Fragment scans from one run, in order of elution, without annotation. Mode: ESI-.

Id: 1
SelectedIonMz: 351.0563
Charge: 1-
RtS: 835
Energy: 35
[114.9900,3]
[133.0070,1]
[138.8893,1]
[144.9454,2]
[150.9058,3]
[174.9500,100]
[192.9474,2]
[211.0710,45]
[235.0247,1]
[333.1205,4]

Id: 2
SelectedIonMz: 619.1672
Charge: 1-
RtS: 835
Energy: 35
[309.1502,7]
[411.1467,8]
[429.2147,91]
[453.2291,7]
[471.3112,32]
[525.2984,8]
[543.2899,52]
[569.3113,6]
[587.2821,100]
[601.3041,26]

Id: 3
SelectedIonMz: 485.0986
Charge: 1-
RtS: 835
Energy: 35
[176.0624,5]
[303.1703,7]
[309.1078,45]
[346.2922,5]
[351.0548,100]
[369.1701,5]
[383.3405,7]
[397.3340,6]
[441.2413,7]
[467.3185,10]

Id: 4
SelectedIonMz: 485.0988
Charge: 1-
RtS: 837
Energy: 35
[236.9536,4]
[308.0327,5]
[309.1993,59]
[341.1093,3]
[351.0874,100]
[381.1436,4]
[383.3113,9]
[421.6951,4]
[425.1235,3]
[467.2124,8]

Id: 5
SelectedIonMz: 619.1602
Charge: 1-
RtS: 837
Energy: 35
[309.1924,10]
[411.2322,7]
[429.3616,93]
[453.2773,7]
[471.2136,32]
[525.2707,8]
[543.3373,52]
[575.3642,6]
[587.3310,100]
[601.3217,22]

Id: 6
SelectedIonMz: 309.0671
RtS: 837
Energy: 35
[129.0167,7]
[132.9385,49]
[145.0283,11]
[161.1186,8]
[175.0225,7]
[179.0193,9]
[181.0695,7]
[257.0345,100]
[275.1075,96]
[291.0884,67]

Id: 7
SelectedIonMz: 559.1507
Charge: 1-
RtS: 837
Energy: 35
[282.9418,33]
[323.0114,38]
[339.0794,100]
[341.0858,99]
[369.3264,75]
[399.4500,42]
[515.3786,40]

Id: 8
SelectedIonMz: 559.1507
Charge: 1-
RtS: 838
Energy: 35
[211.2455,17]
[228.9214,26]
[247.1552,15]
[307.1477,100]
[349.1094,28]
[381.2905,16]
[421.1055,31]
[429.2948,15]
[517.1939,15]
[540.3823,49]

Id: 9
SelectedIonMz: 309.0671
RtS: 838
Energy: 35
[129.0038,11]
[132.9369,44]
[145.0403,10]
[160.9294,13]
[179.0216,10]
[181.0808,10]
[256.1644,8]
[257.1402,100]
[275.0812,99]
[291.1816,66]

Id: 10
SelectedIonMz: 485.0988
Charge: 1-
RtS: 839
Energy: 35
[189.1151,5]
[274.9939,3]
[309.0868,71]
[341.2655,9]
[351.1990,100]
[383.2670,8]
[397.2494,4]
[425.2354,5]
[467.2022,10]
[470.3374,4]

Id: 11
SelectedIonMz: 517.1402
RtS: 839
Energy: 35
[172.0951,4]
[300.9498,4]
[317.1020,5]
[401.0126,4]
[403.4702,11]
[411.3148,5]
[425.3359,5]
[429.1897,100]
[496.7508,6]
[499.1949,19]

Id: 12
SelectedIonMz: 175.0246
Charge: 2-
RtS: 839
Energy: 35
[58.9037,1]
[70.9961,8]
[72.9344,2]
[84.9939,5]
[86.9143,2]
[100.9299,3]
[112.8996,7]
[114.9690,100]
[126.9566,2]
[130.9268,3]

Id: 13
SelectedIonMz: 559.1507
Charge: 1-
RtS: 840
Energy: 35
[217.0552,23]
[275.2186,22]
[306.9363,21]
[339.1703,100]
[349.2194,36]
[383.2433,53]
[429.2394,34]
[443.2059,39]
[469.0323,32]
[541.8482,42]

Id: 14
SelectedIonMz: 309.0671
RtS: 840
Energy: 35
[128.9499,9]
[132.9301,52]
[145.0466,9]
[161.0267,11]
[179.0776,9]
[181.0276,10]
[257.0784,84]
[274.1640,8]
[275.0959,100]
[291.1171,61]

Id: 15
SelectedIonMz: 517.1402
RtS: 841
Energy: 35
[195.1685,2]
[205.0150,6]
[238.8739,3]
[241.2828,6]
[257.2652,10]
[343.0056,4]
[419.3466,2]
[425.4162,11]
[429.2532,100]
[499.2217,23]

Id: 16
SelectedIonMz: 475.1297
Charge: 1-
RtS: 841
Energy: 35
[206.1529,34]
[278.7383,40]
[303.3239,58]
[337.3181,48]
[341.1920,45]
[359.0663,45]
[377.2030,44]
[385.0279,79]
[395.2061,39]
[457.0248,100]

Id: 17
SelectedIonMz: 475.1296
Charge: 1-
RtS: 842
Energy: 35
[132.9240,31]
[175.0238,42]
[311.0257,24]
[337.2220,100]
[339.1745,32]
[343.1883,21]
[385.1967,77]
[431.1123,42]
[439.4472,48]
[457.1682,64]

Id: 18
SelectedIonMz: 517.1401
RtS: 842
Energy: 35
[229.2906,6]
[307.1419,24]
[383.0054,5]
[403.2819,5]
[429.1707,100]
[430.2781,8]
[455.2605,5]
[457.2402,6]
[471.0768,7]
[499.3463,10]

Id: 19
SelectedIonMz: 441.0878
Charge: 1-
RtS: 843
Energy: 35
[175.0272,100]
[193.0368,8]
[220.9823,7]
[264.7417,36]
[307.2704,11]
[309.1622,23]
[325.1182,16]
[379.2040,68]
[397.1598,73]
[423.0553,24]

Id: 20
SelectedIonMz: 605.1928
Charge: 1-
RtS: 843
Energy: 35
[265.1686,15]
[283.1780,15]
[317.1844,8]
[397.1628,6]
[415.2917,19]
[472.2679,5]
[511.3773,8]
[544.2690,10]
[573.3223,100]
[587.3179,7]

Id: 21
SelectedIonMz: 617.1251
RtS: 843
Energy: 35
[257.0078,17]
[275.1017,33]
[291.1470,7]
[307.1455,18]
[308.1929,13]
[309.0931,100]
[341.0605,47]
[486.0958,10]
[487.1272,30]
[599.3642,18]

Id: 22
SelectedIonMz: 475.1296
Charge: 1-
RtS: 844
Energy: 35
[175.0236,23]
[241.0599,36]
[303.0984,21]
[327.1303,18]
[337.2919,37]
[341.2047,80]
[358.9122,19]
[385.2148,100]
[387.1611,19]
[457.1042,58]

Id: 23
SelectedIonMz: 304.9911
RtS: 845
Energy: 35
[115.0040,6]
[132.9457,100]
[245.0575,1]

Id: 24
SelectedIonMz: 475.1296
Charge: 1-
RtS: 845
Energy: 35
[175.9850,59]
[230.9440,40]
[302.9908,24]
[341.1423,25]
[384.9397,24]
[386.3926,39]
[388.0504,59]
[457.1961,74]
[458.1678,100]
[459.2622,70]

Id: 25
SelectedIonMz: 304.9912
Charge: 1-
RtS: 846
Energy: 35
[114.9786,9]
[132.9622,100]

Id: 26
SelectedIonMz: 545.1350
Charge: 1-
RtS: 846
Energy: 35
[185.1651,10]
[203.1062,11]
[272.8088,32]
[333.0743,100]
[351.0836,35]
[413.0905,54]
[415.3837,8]
[417.2766,9]
[431.2427,88]
[527.1930,19]

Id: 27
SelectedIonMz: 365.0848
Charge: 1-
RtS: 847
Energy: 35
[132.8889,2]
[142.8618,2]
[175.0370,44]
[189.1018,100]
[234.9541,2]
[248.9420,2]
[289.2189,1]
[305.1102,3]
[321.2594,2]
[347.1097,5]

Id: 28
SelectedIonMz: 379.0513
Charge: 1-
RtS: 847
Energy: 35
[132.9800,14]
[203.0874,100]
[295.3250,4]
[303.1861,3]
[319.0880,9]
[335.1381,4]
[341.2700,4]
[342.0365,3]
[343.2602,4]
[361.1676,8]

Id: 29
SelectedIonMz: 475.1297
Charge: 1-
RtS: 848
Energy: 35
[209.0094,24]
[241.0386,21]
[280.9103,57]
[303.9934,92]
[337.1713,96]
[340.1436,27]
[342.1364,28]
[372.0748,17]
[414.4071,21]
[458.0437,100]

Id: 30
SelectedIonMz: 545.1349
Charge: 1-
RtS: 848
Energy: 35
[203.0167,11]
[273.2277,22]
[307.0316,16]
[333.0073,44]
[351.2049,52]
[413.1196,35]
[417.4214,13]
[431.1229,100]
[501.0002,12]
[503.5092,18]

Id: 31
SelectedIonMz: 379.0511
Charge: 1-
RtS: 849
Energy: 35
[133.0169,6]
[186.9807,1]
[203.0506,100]
[204.8435,1]
[216.9605,1]
[317.2596,1]
[319.0363,2]
[341.3315,4]
[342.2899,1]
[361.0508,6]

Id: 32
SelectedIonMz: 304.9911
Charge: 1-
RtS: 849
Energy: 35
[114.9228,8]
[132.9205,100]
[244.9762,1]

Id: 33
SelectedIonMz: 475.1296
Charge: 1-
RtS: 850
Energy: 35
[133.9375,100]
[201.0249,25]
[272.2795,71]
[324.1919,22]
[341.9250,37]
[348.2375,21]
[372.4073,36]
[388.2708,33]
[430.0995,22]
[433.4063,36]

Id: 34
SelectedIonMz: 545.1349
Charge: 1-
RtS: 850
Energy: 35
[203.0499,100]
[210.9968,14]
[248.9364,13]
[333.1403,67]
[339.3325,14]
[351.1531,76]
[365.1926,14]
[413.3300,24]
[430.9751,64]
[501.7233,18]

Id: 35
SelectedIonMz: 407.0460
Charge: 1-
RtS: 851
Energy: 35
[129.1354,10]
[203.0008,45]
[235.1435,20]
[259.0425,16]
[269.3129,11]
[276.7441,8]
[315.2774,14]
[331.0938,18]
[363.0474,8]
[388.8815,100]

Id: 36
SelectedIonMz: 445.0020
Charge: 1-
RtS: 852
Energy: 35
[202.9761,100]
[241.0745,1]

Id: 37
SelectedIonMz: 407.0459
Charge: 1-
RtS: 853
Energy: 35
[203.0737,100]
[235.1454,4]
[259.1082,4]
[273.0576,5]
[291.0941,9]
[309.0039,7]
[347.0355,11]
[362.3817,3]
[363.2204,3]
[388.9518,4]

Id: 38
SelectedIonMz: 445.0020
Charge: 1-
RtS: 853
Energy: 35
[202.9696,100]
[240.9674,1]

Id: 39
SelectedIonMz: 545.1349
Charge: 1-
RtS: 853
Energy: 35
[203.1748,87]
[204.2006,100]
[268.0830,24]
[333.2760,23]
[352.1840,11]
[404.3671,16]
[412.2047,26]
[428.0659,16]
[447.3276,19]
[528.0787,28]

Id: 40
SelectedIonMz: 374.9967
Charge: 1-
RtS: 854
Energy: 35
[114.9900,1]
[132.9403,17]
[203.0202,100]
[241.0393,7]

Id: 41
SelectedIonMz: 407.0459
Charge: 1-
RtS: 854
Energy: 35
[203.0264,100]
[309.2381,2]

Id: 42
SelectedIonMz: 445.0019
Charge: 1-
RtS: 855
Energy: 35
[202.9636,100]
[240.9062,1]

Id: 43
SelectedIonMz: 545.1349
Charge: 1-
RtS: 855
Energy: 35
[203.1238,100]
[204.1245,31]
[227.0931,5]
[342.1131,7]
[373.9295,4]
[397.2544,19]
[414.3583,30]
[474.3538,29]
[514.3712,17]
[528.1126,5]

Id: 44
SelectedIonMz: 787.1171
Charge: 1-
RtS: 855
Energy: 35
[371.9676,8]
[382.8261,12]
[427.0435,17]
[445.0312,100]
[465.5019,7]
[521.1309,8]
[545.6105,8]
[582.8569,12]
[662.6741,7]
[769.0419,10]

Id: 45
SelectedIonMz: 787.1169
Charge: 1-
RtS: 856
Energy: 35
[315.0369,14]
[383.1643,17]
[426.7032,12]
[433.1801,12]
[445.1862,100]
[465.4067,9]
[521.3649,6]
[545.2515,7]
[582.9937,8]
[689.5657,6]

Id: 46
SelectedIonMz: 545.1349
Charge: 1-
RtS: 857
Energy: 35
[203.0766,100]
[298.0088,14]
[333.2144,12]
[411.8441,27]
[471.9900,12]
[516.1000,4]

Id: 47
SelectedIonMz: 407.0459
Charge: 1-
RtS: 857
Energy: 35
[142.0498,3]
[203.0642,65]
[204.0516,100]
[260.8901,1]
[301.2688,1]
[372.3190,1]
[390.0993,15]

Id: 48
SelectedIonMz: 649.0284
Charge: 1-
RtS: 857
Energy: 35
[426.9155,31]
[444.1405,10]
[445.0533,100]
[469.1965,10]
[472.1511,17]
[473.0953,9]
[504.1842,10]
[509.3146,7]
[515.1437,10]
[517.1282,7]

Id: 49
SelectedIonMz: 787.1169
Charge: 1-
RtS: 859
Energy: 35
[427.0203,18]
[445.1420,100]
[479.3560,6]
[499.2787,7]
[521.0582,6]
[591.0848,5]
[663.3354,7]
[682.3624,8]
[724.3013,12]
[768.8571,5]

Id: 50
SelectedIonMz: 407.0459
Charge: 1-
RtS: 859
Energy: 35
[203.0421,94]
[204.0703,100]
[216.8685,3]
[310.2675,3]
[362.2472,3]
[389.3175,5]
[390.0680,2]

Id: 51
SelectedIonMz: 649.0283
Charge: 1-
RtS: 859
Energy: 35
[427.0364,37]
[445.1835,100]
[472.1320,9]
[497.2146,4]
[509.3505,5]
[512.7035,4]
[514.9850,15]
[551.2634,6]
[588.3967,5]
[606.3992,6]

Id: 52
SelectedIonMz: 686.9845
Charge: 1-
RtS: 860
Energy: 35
[203.0156,1]
[444.9922,2]
[465.0724,3]
[483.0310,100]

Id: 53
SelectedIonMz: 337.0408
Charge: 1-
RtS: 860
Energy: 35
[112.9430,1]
[114.9520,1]
[156.9999,1]
[168.9489,1]
[277.0827,100]

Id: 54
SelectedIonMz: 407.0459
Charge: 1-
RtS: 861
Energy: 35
[203.0616,68]
[204.0600,100]
[259.7422,2]
[261.8127,2]
[337.2852,4]
[347.1490,18]
[364.0681,6]
[389.4713,9]
[390.4507,2]

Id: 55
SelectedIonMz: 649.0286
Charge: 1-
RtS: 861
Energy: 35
[427.1271,75]
[445.0990,100]
[469.0982,12]
[471.2807,5]
[509.0375,16]
[516.5775,5]
[569.4022,5]
[602.7125,6]
[630.3154,6]
[631.0497,13]

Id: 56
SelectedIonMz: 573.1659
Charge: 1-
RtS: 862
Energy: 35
[256.7637,62]
[306.9817,42]
[401.3792,35]
[430.9741,33]
[439.2815,33]
[469.2999,35]
[497.2644,77]
[499.1821,18]
[529.3607,33]
[555.0934,100]

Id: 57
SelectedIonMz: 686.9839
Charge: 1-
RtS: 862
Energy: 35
[203.1060,2]
[445.1112,5]
[465.0102,4]
[483.0979,100]
[668.3016,2]

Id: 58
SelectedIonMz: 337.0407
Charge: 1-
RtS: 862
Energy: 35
[114.8992,1]
[157.0176,2]
[174.0876,2]
[202.9541,2]
[221.0652,2]
[277.1092,100]
[319.1483,1]

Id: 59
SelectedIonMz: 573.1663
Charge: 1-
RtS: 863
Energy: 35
[331.2759,41]
[369.2917,31]
[425.4304,46]
[430.9628,49]
[438.8660,20]
[462.4130,22]
[469.0671,100]
[484.7745,40]
[521.2803,57]
[529.3171,19]

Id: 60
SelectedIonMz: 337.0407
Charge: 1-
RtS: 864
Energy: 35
[113.0098,2]
[114.9646,2]
[138.9406,2]
[157.0274,1]
[169.0154,1]
[173.9360,3]
[277.0736,100]
[319.2509,2]

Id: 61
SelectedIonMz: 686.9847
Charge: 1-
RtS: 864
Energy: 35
[444.9743,3]
[464.9846,4]
[483.0946,100]
[668.2547,2]

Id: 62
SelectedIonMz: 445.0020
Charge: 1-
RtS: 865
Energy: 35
[202.9893,100]
[204.0051,81]

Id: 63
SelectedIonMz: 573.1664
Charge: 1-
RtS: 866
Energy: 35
[186.9409,55]
[203.1886,49]
[290.1107,52]
[369.3597,100]
[401.1650,62]
[431.1517,54]
[469.0572,86]
[483.9263,34]
[485.1825,40]
[529.3415,94]

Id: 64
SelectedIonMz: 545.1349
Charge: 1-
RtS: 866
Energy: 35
[203.1711,3]
[205.2563,3]
[287.2039,4]
[343.1177,7]
[373.2020,5]
[375.2048,5]
[385.1641,3]
[413.1119,100]
[457.2966,5]
[529.1284,5]

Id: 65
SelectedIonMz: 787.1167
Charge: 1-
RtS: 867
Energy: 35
[240.7609,42]
[251.0054,22]
[445.4667,100]
[446.2174,17]
[584.4078,30]
[611.1298,63]
[620.2068,21]
[710.2598,21]
[715.1749,29]

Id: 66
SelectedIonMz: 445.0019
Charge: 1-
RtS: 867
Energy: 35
[202.9670,100]
[204.0759,26]

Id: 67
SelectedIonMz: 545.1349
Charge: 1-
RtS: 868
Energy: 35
[205.2319,6]
[240.7993,2]
[343.0214,6]
[370.8453,2]
[375.2052,6]
[383.0449,4]
[413.0585,100]
[431.2361,1]
[449.4175,1]
[529.1641,4]

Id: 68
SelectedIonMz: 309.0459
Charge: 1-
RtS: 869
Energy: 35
[128.9301,5]
[133.0068,30]
[144.9720,5]
[161.0054,5]
[175.0656,5]
[179.1006,4]
[213.1245,3]
[257.0723,40]
[275.0925,49]
[291.1295,100]

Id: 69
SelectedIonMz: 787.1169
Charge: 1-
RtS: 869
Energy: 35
[316.1985,45]
[427.0508,27]
[446.2822,87]
[499.2474,37]
[521.1514,32]
[538.0003,35]
[601.9112,55]
[654.1392,38]
[690.3735,58]
[726.9153,100]

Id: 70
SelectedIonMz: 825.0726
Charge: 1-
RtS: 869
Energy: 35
[308.9658,2]
[421.3654,1]
[464.8801,7]
[475.4562,1]
[483.1038,100]
[515.1713,1]
[621.1116,1]
[663.0735,2]

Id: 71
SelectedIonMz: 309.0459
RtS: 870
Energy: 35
[114.9790,3]
[133.0117,35]
[145.1045,6]
[161.0011,4]
[175.0295,7]
[179.0831,4]
[181.0485,4]
[257.0833,48]
[275.0461,49]
[291.0643,100]

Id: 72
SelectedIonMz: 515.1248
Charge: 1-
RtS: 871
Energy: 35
[307.0820,17]
[323.3559,13]
[338.8687,12]
[343.1581,14]
[380.9543,100]
[398.7881,13]
[452.8835,43]
[455.2696,19]
[471.1978,13]
[497.0662,79]

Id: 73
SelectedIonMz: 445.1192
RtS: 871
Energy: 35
[203.0661,100]
[426.8733,1]

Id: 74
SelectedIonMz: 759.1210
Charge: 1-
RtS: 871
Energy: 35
[413.0264,21]
[417.1417,100]
[463.1267,50]
[483.3661,20]
[495.2937,56]
[517.1575,17]
[545.0986,44]
[583.0761,30]
[625.1648,43]
[697.2182,26]

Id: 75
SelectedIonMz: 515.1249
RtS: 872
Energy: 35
[207.1883,7]
[313.1998,9]
[343.1260,7]
[355.2245,9]
[380.9440,100]
[385.2321,6]
[411.2725,8]
[416.9070,14]
[481.4748,8]
[497.3976,21]

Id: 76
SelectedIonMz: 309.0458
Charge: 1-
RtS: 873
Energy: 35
[129.0974,6]
[132.9331,31]
[145.1089,5]
[160.9586,9]
[179.0747,6]
[181.0060,6]
[257.1308,61]
[274.2479,6]
[275.1446,59]
[291.0644,100]

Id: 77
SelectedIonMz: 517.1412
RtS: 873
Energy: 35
[316.6725,20]
[345.2250,17]
[382.8760,96]
[384.7789,35]
[397.0837,14]
[428.9429,44]
[444.7020,42]
[453.3469,20]
[472.9470,36]
[499.1987,100]

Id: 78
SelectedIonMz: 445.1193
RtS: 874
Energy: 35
[202.9424,100]
[347.1550,1]
[426.8982,2]

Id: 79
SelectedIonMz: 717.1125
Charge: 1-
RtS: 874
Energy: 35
[374.2905,8]
[375.1685,100]
[451.0804,11]
[487.3787,11]
[513.0522,14]
[541.0641,16]
[581.2937,12]
[582.7170,17]
[619.1855,20]
[699.1353,22]

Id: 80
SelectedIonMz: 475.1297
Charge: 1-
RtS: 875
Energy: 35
[132.8619,100]
[265.3048,31]
[281.0726,30]
[283.0655,18]
[298.7345,16]
[305.1776,21]
[341.2151,28]
[385.1175,17]
[387.0406,45]
[456.9951,48]

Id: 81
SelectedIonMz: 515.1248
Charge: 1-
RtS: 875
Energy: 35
[256.7704,13]
[302.9540,8]
[321.1439,6]
[334.8328,12]
[341.3069,52]
[380.9813,100]
[424.8891,33]
[437.0742,6]
[497.0060,26]
[497.6943,20]

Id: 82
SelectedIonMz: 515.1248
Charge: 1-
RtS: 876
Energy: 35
[383.0730,100]
[387.2487,17]
[397.0939,20]
[401.1530,14]
[410.8154,18]
[419.1541,26]
[424.9966,17]
[429.1643,51]
[442.9570,13]
[499.1734,80]

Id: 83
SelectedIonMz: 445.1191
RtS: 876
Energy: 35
[203.0743,100]
[309.3203,1]
[355.1494,3]
[383.0989,2]
[427.1118,8]

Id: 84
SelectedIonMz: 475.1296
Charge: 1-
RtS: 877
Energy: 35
[133.0340,100]
[191.0192,19]
[271.1518,40]
[303.2812,67]
[341.2523,46]
[369.1218,24]
[385.4262,36]
[412.8495,27]
[421.1553,19]
[456.4193,36]

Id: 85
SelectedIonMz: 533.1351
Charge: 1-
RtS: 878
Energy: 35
[179.0215,11]
[191.0559,100]
[314.8660,7]
[339.0317,5]
[356.7167,9]
[359.2463,5]
[420.4806,7]
[441.2469,4]
[515.0547,40]
[516.3027,9]

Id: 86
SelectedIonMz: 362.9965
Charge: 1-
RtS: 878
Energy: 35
[110.9164,5]
[133.0012,2]
[172.9561,2]
[190.9850,100]
[303.0070,6]
[345.0538,2]

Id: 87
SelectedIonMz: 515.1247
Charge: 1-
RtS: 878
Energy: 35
[269.2733,10]
[282.8182,18]
[337.3477,27]
[345.2958,32]
[383.0232,40]
[419.1453,30]
[429.1339,98]
[445.9874,13]
[455.7161,22]
[499.0522,100]

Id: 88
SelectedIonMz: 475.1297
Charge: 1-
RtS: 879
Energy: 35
[133.1514,18]
[191.1733,11]
[279.2959,14]
[341.2152,33]
[371.1227,26]
[385.0588,57]
[387.1549,17]
[413.1552,38]
[431.1166,7]
[456.9335,100]

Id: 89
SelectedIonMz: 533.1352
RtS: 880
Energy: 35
[191.1161,100]
[353.1466,7]
[360.6647,8]
[369.1882,11]
[399.2393,10]
[445.3900,20]
[472.9854,13]
[489.1613,14]
[514.8942,17]
[516.0554,8]

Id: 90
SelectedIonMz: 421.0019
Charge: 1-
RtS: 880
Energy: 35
[172.9673,2]
[191.0089,100]
[233.0263,1]
[316.0938,2]
[317.0369,3]
[403.2160,2]

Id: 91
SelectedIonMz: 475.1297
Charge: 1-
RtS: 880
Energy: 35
[132.9582,7]
[334.1176,5]
[341.2898,11]
[342.0381,13]
[372.2177,14]
[378.2097,7]
[414.1971,19]
[432.0438,29]
[432.7709,9]
[457.9954,100]

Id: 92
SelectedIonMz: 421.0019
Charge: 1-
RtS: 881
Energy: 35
[173.0389,2]
[191.0627,100]
[402.9929,1]

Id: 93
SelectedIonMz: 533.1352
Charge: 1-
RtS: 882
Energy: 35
[191.1080,100]
[275.2557,5]
[306.6750,7]
[341.0829,22]
[403.2104,14]
[409.2147,11]
[461.9100,23]
[487.0486,7]
[514.9144,11]

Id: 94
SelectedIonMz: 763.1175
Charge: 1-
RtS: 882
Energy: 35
[287.2006,50]
[351.3406,42]
[420.8439,100]
[421.4719,34]
[436.8252,40]
[467.3101,25]
[571.0030,23]
[573.1778,19]
[657.4705,23]
[733.0410,82]

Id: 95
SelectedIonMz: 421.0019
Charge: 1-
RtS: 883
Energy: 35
[172.8915,1]
[190.9570,100]

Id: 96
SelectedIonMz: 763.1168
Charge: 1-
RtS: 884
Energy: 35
[420.9212,92]
[459.1423,42]
[533.2927,14]
[571.4915,42]
[659.0626,100]
[675.0007,67]

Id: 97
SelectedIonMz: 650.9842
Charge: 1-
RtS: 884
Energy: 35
[458.9633,100]

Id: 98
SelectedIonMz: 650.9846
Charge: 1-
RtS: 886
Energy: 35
[459.0861,100]

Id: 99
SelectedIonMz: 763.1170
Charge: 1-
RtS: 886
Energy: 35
[259.0825,13]
[419.2598,10]
[421.1397,100]
[445.3784,8]
[496.8676,50]
[571.3213,47]
[611.4098,32]
[626.8272,40]
[628.7977,14]
[709.3976,22]

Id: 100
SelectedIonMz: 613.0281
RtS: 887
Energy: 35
[316.8969,3]
[384.1946,1]
[403.1102,3]
[421.0334,100]
[515.2355,2]
[595.5243,4]

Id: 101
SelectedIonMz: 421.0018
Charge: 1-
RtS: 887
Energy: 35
[173.0630,3]
[190.9559,100]
[192.0210,91]
[291.0838,2]
[296.3266,1]
[300.1412,2]
[316.1986,2]
[318.1544,8]
[386.2914,2]
[403.3919,5]

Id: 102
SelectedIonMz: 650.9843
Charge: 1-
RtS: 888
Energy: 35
[191.0307,1]
[459.0813,100]

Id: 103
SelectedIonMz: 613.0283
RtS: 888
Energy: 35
[271.2950,4]
[403.0253,4]
[421.0118,100]
[509.2151,1]
[594.1917,2]
[595.4182,6]

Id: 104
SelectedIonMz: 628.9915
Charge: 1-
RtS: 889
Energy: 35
[191.0287,5]
[229.0681,4]
[319.1166,3]
[332.8405,3]
[401.3019,4]
[437.0227,100]
[498.0535,4]
[525.3205,2]
[548.6961,3]
[567.1081,1]

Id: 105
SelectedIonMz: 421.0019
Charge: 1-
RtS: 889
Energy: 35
[172.8810,2]
[190.9939,100]
[192.0660,88]
[301.2384,1]
[403.8508,4]

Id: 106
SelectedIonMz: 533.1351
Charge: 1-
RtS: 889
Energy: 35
[322.1086,1]
[341.8471,20]
[354.3080,1]
[391.9583,1]
[435.9520,100]
[515.8885,3]
[517.1636,3]

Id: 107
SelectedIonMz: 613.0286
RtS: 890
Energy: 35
[316.9363,1]
[403.1254,3]
[421.1124,100]
[581.3143,1]

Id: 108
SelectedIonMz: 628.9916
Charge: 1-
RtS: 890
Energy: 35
[306.2097,8]
[314.0708,7]
[333.0463,5]
[369.0734,8]
[375.0350,5]
[401.2017,16]
[419.1660,10]
[436.9656,100]
[455.3072,5]
[542.3530,15]

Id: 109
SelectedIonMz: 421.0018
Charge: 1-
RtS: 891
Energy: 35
[190.9933,97]
[192.0524,100]
[317.9887,5]
[378.0385,3]
[403.3408,4]
[403.9987,10]

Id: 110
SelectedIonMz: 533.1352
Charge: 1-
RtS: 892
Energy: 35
[332.0449,3]
[342.0002,3]
[432.1270,2]
[436.0073,100]
[444.8929,1]
[462.1765,3]
[515.9042,2]

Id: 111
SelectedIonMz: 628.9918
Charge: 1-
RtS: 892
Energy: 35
[332.8687,3]
[358.3860,7]
[437.1124,100]
[513.3774,4]
[514.4584,5]
[531.5432,2]
[543.3998,5]
[585.6234,6]

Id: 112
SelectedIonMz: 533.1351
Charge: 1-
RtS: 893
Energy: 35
[173.1172,1]
[191.1115,1]
[258.0269,3]
[342.0327,10]
[346.0330,1]
[395.0364,4]
[417.6815,1]
[435.9131,100]
[489.5683,3]
[516.9482,1]

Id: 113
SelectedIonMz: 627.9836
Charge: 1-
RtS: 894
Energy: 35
[382.1773,22]
[395.2890,31]
[413.1858,31]
[436.0970,59]
[465.2084,17]
[530.1348,78]
[537.0120,25]
[541.1701,24]
[542.1487,31]
[609.7814,100]

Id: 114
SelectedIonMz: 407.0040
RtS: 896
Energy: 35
[191.0140,1]
[199.0594,3]
[233.0078,29]
[275.0371,11]
[285.1002,4]
[303.0375,100]
[345.1702,2]
[346.9495,2]
[371.0045,2]
[389.0821,77]

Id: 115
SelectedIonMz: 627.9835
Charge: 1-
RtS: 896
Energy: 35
[191.0110,45]
[408.0732,18]
[524.3533,11]
[529.9030,37]
[538.2115,100]
[539.4496,16]

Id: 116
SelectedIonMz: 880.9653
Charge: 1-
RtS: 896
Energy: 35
[497.0319,4]
[688.5444,100]
[689.1699,55]
[792.7983,16]

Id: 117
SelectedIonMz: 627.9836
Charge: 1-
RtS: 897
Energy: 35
[313.9790,51]
[419.2440,73]
[435.2350,25]
[436.1333,73]
[486.9847,27]
[507.1851,83]
[511.2325,97]
[529.7628,100]
[584.3743,30]
[610.3338,44]

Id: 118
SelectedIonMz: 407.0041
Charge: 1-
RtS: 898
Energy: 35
[199.0174,3]
[233.0468,24]
[243.0361,2]
[275.0098,14]
[284.9962,5]
[303.0018,100]
[345.0364,1]
[346.9601,1]
[371.0760,3]
[389.0740,82]

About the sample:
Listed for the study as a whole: Petroselinum crispum, blank sample
Acquired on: LTQ-FT (Thermo Fisher Scientific)
Sample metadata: tissue: shoot; cultivar: Paramount; organism: Petroselinum crispum; treatment: cultivation shelf grown, 15N labeled
Study: LC-MS analysis of parsley
Repository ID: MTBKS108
